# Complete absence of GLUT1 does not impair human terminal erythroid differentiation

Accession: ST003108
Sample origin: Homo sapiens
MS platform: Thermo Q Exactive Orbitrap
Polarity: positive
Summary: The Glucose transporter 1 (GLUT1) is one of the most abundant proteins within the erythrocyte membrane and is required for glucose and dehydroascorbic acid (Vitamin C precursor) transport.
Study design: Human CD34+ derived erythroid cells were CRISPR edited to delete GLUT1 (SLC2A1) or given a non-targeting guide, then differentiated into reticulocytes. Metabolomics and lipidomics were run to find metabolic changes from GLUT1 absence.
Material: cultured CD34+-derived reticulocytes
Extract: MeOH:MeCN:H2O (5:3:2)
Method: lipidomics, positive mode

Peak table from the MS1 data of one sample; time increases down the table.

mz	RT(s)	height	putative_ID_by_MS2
239.106	14	3.9e8
330.072	14	1.0e7
130.050	14	6.6e6
360.032	14	1.2e6
277.074	14	5.5e5
261.088	15	2.1e8	C8H18N2O4S [M+Na]+
202.180	15	3.3e7
241.154	15	1.9e7
357.002	15	9.5e6
191.040	15	9.1e6
146.117	15	6.7e6	C7H16NO2+
203.052	15	6.2e6
414.961	15	5.2e6
416.957	15	4.2e6
430.935	15	3.0e6
432.932	15	2.8e6
170.032	15	2.8e6
490.890	15	2.3e6
246.206	15	2.2e6
488.893	15	2.2e6
575.098	15	1.5e6
246.181	15	1.4e6
390.010	15	1.2e6
633.056	15	1.0e6
244.079	15	9.2e5
192.159	15	8.5e5
152.032	15	6.4e5
142.948	15	5.2e5
792.959	15	4.9e5
127.921	15	4.8e5
164.029	15	4.4e5
381.079	15	4.0e5
229.980	15	3.7e5
425.978	15	3.7e5
476.961	15	2.9e5
177.024	15	2.9e5
299.043	16	6.6e7	C8H17KN2NaO4S+
219.026	16	6.7e6
207.014	16	5.5e6
217.105	16	4.1e6
